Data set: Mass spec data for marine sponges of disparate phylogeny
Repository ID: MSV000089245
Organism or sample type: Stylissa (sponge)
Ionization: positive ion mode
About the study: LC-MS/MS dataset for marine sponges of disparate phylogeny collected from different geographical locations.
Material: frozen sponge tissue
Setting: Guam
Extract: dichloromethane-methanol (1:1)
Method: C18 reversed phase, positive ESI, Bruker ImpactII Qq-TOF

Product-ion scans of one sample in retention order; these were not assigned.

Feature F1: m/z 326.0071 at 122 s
MINOR [≤ 15 %]: 146.047; 174.042; 203.088; 216.064; 224.966; 226.964; 228.064; 236.966; 238.963; 264.961; 266.959; 306.982 | INTERMEDIATE [15–50 %]: 132.068; 201.077; 245.091 | DOMINANT [> 50 %]: 202.085; 324.009; 326.007

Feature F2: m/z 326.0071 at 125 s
MINOR [≤ 15 %]: 146.047; 174.042; 200.069; 203.088; 216.064; 224.966; 226.964; 228.064; 236.966; 238.964; 264.961; 266.958 | INTERMEDIATE [15–50 %]: 132.068; 201.076; 245.091 | DOMINANT [> 50 %]: 202.084; 324.009; 326.007

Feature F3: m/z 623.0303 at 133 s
INTERMEDIATE [15–50 %]: 331.954; 393.971; 413.977; 415.973; 455.988; 475.994; 477.989; 558.016 | DOMINANT [> 50 %]: 540.005; 623.032

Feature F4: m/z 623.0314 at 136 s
MINOR [≤ 15 %]: 331.954; 351.960 | INTERMEDIATE [15–50 %]: 393.971; 413.977; 455.987; 475.993; 477.989; 558.017 | DOMINANT [> 50 %]: 540.006; 623.032

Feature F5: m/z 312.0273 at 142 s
MINOR [≤ 15 %]: 122.071; 144.068; 171.055; 173.066; 188.081; 224.966; 226.964; 231.111; 251.985; 253.982; 265.992; 267.991 | INTERMEDIATE [15–50 %]: 189.090 | DOMINANT [> 50 %]: 172.063; 250.982; 252.979; 310.030; 312.028

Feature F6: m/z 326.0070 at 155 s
MINOR [≤ 15 %]: 216.063; 236.966; 238.963; 242.976; 244.974; 252.960; 254.958; 266.959 | INTERMEDIATE [15–50 %]: 132.068; 201.076; 224.965; 226.963; 245.090; 294.983; 296.980 | DOMINANT [> 50 %]: 202.084; 324.009; 326.007

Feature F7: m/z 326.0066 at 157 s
MINOR [≤ 15 %]: 216.064; 236.965; 238.964; 252.961; 254.959; 266.958 | INTERMEDIATE [15–50 %]: 132.068; 201.077; 224.965; 226.963; 242.976; 244.974; 245.090; 294.982; 296.980 | DOMINANT [> 50 %]: 202.084; 324.009; 326.007

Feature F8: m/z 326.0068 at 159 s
MINOR [≤ 15 %]: 216.064; 238.964; 252.961; 264.960; 266.959 | INTERMEDIATE [15–50 %]: 132.068; 201.077; 224.965; 226.963; 242.976; 244.974; 245.090; 254.959; 294.982; 296.981 | DOMINANT [> 50 %]: 202.084; 324.009; 326.007

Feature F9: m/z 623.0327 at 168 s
INTERMEDIATE [15–50 %]: 331.954; 393.971; 413.976; 415.973; 455.988; 475.993; 477.989; 558.017 | DOMINANT [> 50 %]: 540.006; 623.033

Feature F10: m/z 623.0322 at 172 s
INTERMEDIATE [15–50 %]: 331.954; 393.971; 413.977; 415.972; 455.988; 475.994; 477.989; 558.018 | DOMINANT [> 50 %]: 540.006; 623.031

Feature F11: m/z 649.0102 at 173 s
MINOR [≤ 15 %]: 202.085; 294.982; 296.980; 306.983; 325.012; 327.011 | INTERMEDIATE [15–50 %]: 245.090 | DOMINANT [> 50 %]: 324.009; 326.007

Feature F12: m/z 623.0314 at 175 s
INTERMEDIATE [15–50 %]: 331.953; 351.961; 393.970; 413.976; 415.973; 455.988; 475.993; 477.990; 558.017 | DOMINANT [> 50 %]: 540.007; 623.032

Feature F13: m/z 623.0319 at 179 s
INTERMEDIATE [15–50 %]: 331.954; 393.971; 455.987; 475.994; 477.988; 558.018 | DOMINANT [> 50 %]: 540.007; 623.034

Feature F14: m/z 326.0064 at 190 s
MINOR [≤ 15 %]: 146.047; 203.088; 216.064; 224.965; 226.963; 228.064; 236.965; 238.963; 264.960; 266.958; 306.982; 308.980 | INTERMEDIATE [15–50 %]: 132.068; 201.076; 245.090 | DOMINANT [> 50 %]: 202.084; 324.008; 326.006

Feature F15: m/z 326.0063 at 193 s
MINOR [≤ 15 %]: 146.047; 203.088; 216.064; 224.966; 226.964; 228.064; 236.965; 238.963; 264.961; 266.959; 306.983; 308.980 | INTERMEDIATE [15–50 %]: 132.068; 201.077; 245.090 | DOMINANT [> 50 %]: 202.084; 324.009; 326.007

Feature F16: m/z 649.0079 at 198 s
MINOR [≤ 15 %]: 203.088; 228.064; 246.093; 264.961; 266.959; 281.003; 283.002; 294.982; 296.980; 306.982; 308.980; 325.011; 327.009 | INTERMEDIATE [15–50 %]: 202.085; 245.090 | DOMINANT [> 50 %]: 324.008; 326.007

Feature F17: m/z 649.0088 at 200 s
MINOR [≤ 15 %]: 202.085; 203.087; 228.065; 246.094; 254.960; 264.962; 266.958; 281.002; 283.002; 294.982; 296.981; 306.982; 308.981; 325.012; 327.010 | INTERMEDIATE [15–50 %]: 245.090 | DOMINANT [> 50 %]: 324.009; 326.007

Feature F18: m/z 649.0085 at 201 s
MINOR [≤ 15 %]: 202.085; 203.087; 228.064; 246.092; 264.961; 266.959; 281.003; 283.001; 294.982; 296.981; 306.982; 308.980; 325.012; 327.010 | INTERMEDIATE [15–50 %]: 245.091 | DOMINANT [> 50 %]: 324.009; 326.007

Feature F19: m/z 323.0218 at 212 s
MINOR [≤ 15 %]: 146.047; 158.047; 174.042; 200.068; 203.088; 228.063; 242.975; 252.960; 294.982 | INTERMEDIATE [15–50 %]: 132.067; 201.076; 216.063; 224.965; 236.965; 245.090; 264.960; 306.982 | DOMINANT [> 50 %]: 202.084

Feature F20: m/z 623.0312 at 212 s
INTERMEDIATE [15–50 %]: 331.953; 393.970; 413.977; 415.974; 455.985; 475.993; 477.989; 558.016 | DOMINANT [> 50 %]: 540.006; 623.032

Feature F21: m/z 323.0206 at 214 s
MINOR [≤ 15 %]: 146.047; 158.047; 174.042; 200.069; 203.088; 228.064; 242.976; 252.960; 294.982 | INTERMEDIATE [15–50 %]: 132.068; 201.076; 216.064; 224.965; 236.965; 245.090; 264.960; 306.982 | DOMINANT [> 50 %]: 202.084

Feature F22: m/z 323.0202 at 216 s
MINOR [≤ 15 %]: 146.047; 158.047; 174.042; 200.068; 203.088; 228.063; 242.976; 252.960; 294.982 | INTERMEDIATE [15–50 %]: 132.068; 201.076; 216.063; 224.965; 236.965; 245.090; 264.960; 306.982 | DOMINANT [> 50 %]: 202.084

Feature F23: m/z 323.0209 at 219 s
MINOR [≤ 15 %]: 146.047; 158.047; 200.069; 203.088; 228.064; 242.976; 252.960; 281.003; 294.982 | INTERMEDIATE [15–50 %]: 132.068; 201.076; 216.064; 224.965; 236.965; 245.090; 264.960; 306.982 | DOMINANT [> 50 %]: 202.084

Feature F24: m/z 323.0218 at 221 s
MINOR [≤ 15 %]: 146.047; 158.047; 174.042; 200.069; 203.088; 228.064; 242.976; 252.960; 294.982 | INTERMEDIATE [15–50 %]: 132.068; 201.076; 216.064; 224.965; 236.965; 245.090; 264.960; 306.982 | DOMINANT [> 50 %]: 202.084

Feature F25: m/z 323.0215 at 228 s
MINOR [≤ 15 %]: 146.047; 174.042; 190.084; 200.069; 203.088; 228.064; 242.976; 252.960; 294.982; 306.982 | INTERMEDIATE [15–50 %]: 132.068; 201.076; 216.064; 224.965; 236.965; 245.090; 264.960 | DOMINANT [> 50 %]: 202.084

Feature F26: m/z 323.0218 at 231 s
MINOR [≤ 15 %]: 146.047; 158.047; 174.042; 200.069; 203.088; 228.064; 242.976; 252.960; 294.982 | INTERMEDIATE [15–50 %]: 132.068; 201.076; 216.064; 224.965; 236.965; 245.090; 264.960; 306.982 | DOMINANT [> 50 %]: 202.084

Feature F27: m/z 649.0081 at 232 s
MINOR [≤ 15 %]: 203.087; 228.063; 246.092; 252.961; 264.961; 266.959; 281.002; 283.002; 294.982; 296.980; 306.982; 308.980; 325.012; 327.009 | INTERMEDIATE [15–50 %]: 202.084; 245.090 | DOMINANT [> 50 %]: 324.008; 326.007

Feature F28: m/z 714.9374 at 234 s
MINOR [≤ 15 %]: 309.021; 310.013; 311.021; 324.008; 326.008; 328.892; 331.895; 388.944; 390.941; 392.939 | INTERMEDIATE [15–50 %]: 330.890; 332.888; 387.940; 391.936 | DOMINANT [> 50 %]: 389.938

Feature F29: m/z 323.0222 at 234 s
MINOR [≤ 15 %]: 146.047; 174.042; 200.069; 203.088; 228.064; 242.976; 252.961; 266.959; 294.982; 306.982 | INTERMEDIATE [15–50 %]: 132.068; 201.076; 216.064; 224.965; 236.965; 245.090; 264.960 | DOMINANT [> 50 %]: 202.084

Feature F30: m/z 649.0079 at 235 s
MINOR [≤ 15 %]: 202.085; 203.087; 228.064; 246.093; 264.960; 266.959; 281.003; 283.001; 294.983; 296.980; 306.983; 308.981; 325.011; 327.009 | INTERMEDIATE [15–50 %]: 245.090 | DOMINANT [> 50 %]: 324.009; 326.007

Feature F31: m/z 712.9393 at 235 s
MINOR [≤ 15 %]: 308.013; 309.021; 311.019; 324.008; 326.007; 331.894; 332.888; 388.942; 390.941 | INTERMEDIATE [15–50 %]: 328.892; 330.890; 387.940; 391.936 | DOMINANT [> 50 %]: 389.938

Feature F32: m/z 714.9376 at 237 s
MINOR [≤ 15 %]: 245.090; 309.023; 310.013; 311.018; 324.009; 326.007; 329.894; 331.892; 388.942; 390.941; 392.939 | INTERMEDIATE [15–50 %]: 328.893; 332.888; 387.940 | DOMINANT [> 50 %]: 330.890; 389.938; 391.936

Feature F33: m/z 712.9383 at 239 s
MINOR [≤ 15 %]: 308.014; 309.021; 311.019; 324.009; 326.008; 331.894; 332.888; 388.943; 390.940 | INTERMEDIATE [15–50 %]: 328.891; 330.889; 387.940; 391.937 | DOMINANT [> 50 %]: 389.938

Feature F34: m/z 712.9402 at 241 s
MINOR [≤ 15 %]: 309.022; 310.013; 311.020; 324.008; 326.007; 331.892; 332.888; 388.941; 390.941 | INTERMEDIATE [15–50 %]: 328.892; 330.889; 391.936 | DOMINANT [> 50 %]: 387.940; 389.938

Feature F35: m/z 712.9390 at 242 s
MINOR [≤ 15 %]: 245.091; 308.015; 309.022; 324.010; 326.006; 331.894; 332.886; 388.943; 390.941 | INTERMEDIATE [15–50 %]: 328.892; 330.889; 391.936 | DOMINANT [> 50 %]: 387.941; 389.939

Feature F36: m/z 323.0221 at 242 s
MINOR [≤ 15 %]: 174.042; 200.069; 203.088; 228.064; 242.976; 252.961; 266.958; 281.003; 294.982 | INTERMEDIATE [15–50 %]: 132.068; 201.076; 216.064; 224.965; 236.965; 245.090; 264.961; 306.982 | DOMINANT [> 50 %]: 202.084

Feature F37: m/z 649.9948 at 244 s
MINOR [≤ 15 %]: 202.085; 203.088; 228.063; 246.093; 264.961; 266.959; 281.003; 283.001; 294.982; 296.980; 306.983; 308.981; 325.012; 327.009; 328.040 | INTERMEDIATE [15–50 %]: 245.091 | DOMINANT [> 50 %]: 324.009; 326.007

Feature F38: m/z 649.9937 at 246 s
MINOR [≤ 15 %]: 202.084; 203.087; 228.064; 246.092; 264.960; 266.959; 281.003; 283.000; 294.982; 296.980; 306.983; 308.980; 325.011; 327.008; 328.037 | INTERMEDIATE [15–50 %]: 245.090 | DOMINANT [> 50 %]: 324.009; 326.007

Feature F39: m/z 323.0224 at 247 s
MINOR [≤ 15 %]: 146.047; 158.047; 174.042; 200.069; 203.088; 228.064; 242.976; 252.960; 294.982 | INTERMEDIATE [15–50 %]: 132.068; 201.077; 216.064; 224.965; 236.965; 245.090; 264.960; 306.982 | DOMINANT [> 50 %]: 202.084

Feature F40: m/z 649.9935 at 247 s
MINOR [≤ 15 %]: 202.084; 203.087; 246.093; 264.960; 266.959; 281.003; 294.982; 296.981; 306.983; 308.980; 325.010; 327.008; 328.038 | INTERMEDIATE [15–50 %]: 245.090 | DOMINANT [> 50 %]: 324.009; 326.007

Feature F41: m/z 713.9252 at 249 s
MINOR [≤ 15 %]: 308.015; 309.022; 310.015; 311.019; 324.009; 326.007; 328.038; 331.892; 332.888; 388.943; 390.941 | INTERMEDIATE [15–50 %]: 328.891; 330.889; 387.940; 391.936 | DOMINANT [> 50 %]: 389.938

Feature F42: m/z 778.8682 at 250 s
MINOR [≤ 15 %]: 328.892; 332.887; 388.943; 390.941; 392.938 | INTERMEDIATE [15–50 %]: 330.889; 387.940; 391.936 | DOMINANT [> 50 %]: 389.938

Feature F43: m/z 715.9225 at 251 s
MINOR [≤ 15 %]: 309.020; 310.012; 311.020; 326.008; 328.038; 328.892; 331.892; 388.943; 390.941; 392.939 | INTERMEDIATE [15–50 %]: 330.889; 332.887; 387.939; 391.936 | DOMINANT [> 50 %]: 389.938

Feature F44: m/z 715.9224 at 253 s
MINOR [≤ 15 %]: 308.014; 309.022; 310.015; 311.019; 326.007; 328.892; 331.893; 333.892; 388.944; 390.940; 392.938 | INTERMEDIATE [15–50 %]: 330.890; 332.888; 387.940 | DOMINANT [> 50 %]: 389.938; 391.936

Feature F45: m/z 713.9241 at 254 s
MINOR [≤ 15 %]: 308.014; 309.021; 310.013; 311.021; 324.011; 331.892; 332.888; 388.943; 390.940; 392.939 | INTERMEDIATE [15–50 %]: 328.892; 330.890; 391.936 | DOMINANT [> 50 %]: 387.940; 389.938

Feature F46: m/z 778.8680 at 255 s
MINOR [≤ 15 %]: 308.012; 309.022; 311.018; 328.892; 332.889; 388.944; 390.940; 392.938 | INTERMEDIATE [15–50 %]: 330.890; 387.940; 391.936 | DOMINANT [> 50 %]: 389.938

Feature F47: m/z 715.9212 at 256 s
MINOR [≤ 15 %]: 308.014; 309.022; 310.014; 311.020; 326.008; 328.892; 329.896; 331.892; 333.891; 388.942; 390.941; 392.939 | INTERMEDIATE [15–50 %]: 330.890; 332.887; 387.940 | DOMINANT [> 50 %]: 389.938; 391.936

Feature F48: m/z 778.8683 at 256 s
MINOR [≤ 15 %]: 311.019; 328.892; 332.888; 388.942; 390.941; 392.940 | INTERMEDIATE [15–50 %]: 330.890; 387.940; 391.936 | DOMINANT [> 50 %]: 389.938

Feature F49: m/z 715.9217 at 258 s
MINOR [≤ 15 %]: 308.014; 309.021; 310.012; 311.020; 328.892; 329.896; 331.893; 333.890; 372.912; 388.944; 390.940; 392.939 | INTERMEDIATE [15–50 %]: 330.889; 332.888; 387.940 | DOMINANT [> 50 %]: 389.938; 391.936

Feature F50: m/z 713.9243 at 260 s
MINOR [≤ 15 %]: 308.013; 309.022; 310.013; 311.020; 329.896; 331.893; 332.888; 388.943; 390.941; 392.938 | INTERMEDIATE [15–50 %]: 328.891; 330.890; 391.936 | DOMINANT [> 50 %]: 387.940; 389.938

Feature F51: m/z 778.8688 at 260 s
MINOR [≤ 15 %]: 328.892; 332.887; 388.943; 390.940; 392.937 | INTERMEDIATE [15–50 %]: 330.889; 387.940; 391.936 | DOMINANT [> 50 %]: 389.938

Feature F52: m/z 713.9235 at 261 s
MINOR [≤ 15 %]: 308.014; 309.022; 310.013; 311.019; 329.894; 331.893; 332.887; 372.912; 388.944; 390.941; 392.938 | INTERMEDIATE [15–50 %]: 328.892; 330.890; 387.940; 391.936 | DOMINANT [> 50 %]: 389.938

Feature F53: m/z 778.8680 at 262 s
MINOR [≤ 15 %]: 309.021; 328.892; 332.887; 388.943; 390.942; 392.939 | INTERMEDIATE [15–50 %]: 330.890; 387.940; 391.936 | DOMINANT [> 50 %]: 389.938

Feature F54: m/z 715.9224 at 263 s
MINOR [≤ 15 %]: 308.013; 309.021; 310.014; 311.019; 328.892; 329.895; 331.893; 333.892; 372.912; 388.942; 390.941; 392.938 | INTERMEDIATE [15–50 %]: 330.890; 332.887; 387.940; 391.936 | DOMINANT [> 50 %]: 389.938

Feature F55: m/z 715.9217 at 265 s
MINOR [≤ 15 %]: 138.066; 308.013; 309.021; 310.014; 311.019; 326.024; 328.891; 329.895; 331.893; 332.887; 372.911; 388.942; 390.941; 392.939 | INTERMEDIATE [15–50 %]: 330.889; 387.940 | DOMINANT [> 50 %]: 389.938; 391.936

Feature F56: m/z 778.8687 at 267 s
MINOR [≤ 15 %]: 308.013; 309.021; 310.012; 311.019; 328.891; 329.893; 331.892; 332.887; 372.911; 388.943; 390.941; 392.938 | INTERMEDIATE [15–50 %]: 330.889; 387.940; 391.936 | DOMINANT [> 50 %]: 389.938

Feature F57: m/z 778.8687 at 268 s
MINOR [≤ 15 %]: 308.014; 309.021; 310.012; 311.020; 328.892; 329.895; 331.893; 332.888; 372.910; 388.943; 390.940; 392.939 | INTERMEDIATE [15–50 %]: 330.889; 387.940; 391.936 | DOMINANT [> 50 %]: 389.938

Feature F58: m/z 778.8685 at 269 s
MINOR [≤ 15 %]: 308.015; 309.021; 310.012; 311.019; 328.892; 329.895; 331.894; 332.887; 372.912; 388.943; 390.941; 392.937 | INTERMEDIATE [15–50 %]: 330.890; 387.940; 391.936 | DOMINANT [> 50 %]: 389.938

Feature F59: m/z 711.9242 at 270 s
MINOR [≤ 15 %]: 308.014; 309.021; 310.013; 311.019; 324.045; 329.895; 331.892; 332.887; 388.943; 390.940; 391.936; 392.938 | INTERMEDIATE [15–50 %]: 328.891; 330.889 | DOMINANT [> 50 %]: 387.940; 389.938

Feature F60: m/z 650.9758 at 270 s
MINOR [≤ 15 %]: 202.084; 245.067; 245.090; 266.959; 281.986; 283.984; 293.117; 307.967; 309.965; 327.994; 389.939; 545.957 | INTERMEDIATE [15–50 %]: 203.068; 246.074; 324.008; 326.004 | DOMINANT [> 50 %]: 324.993; 326.990
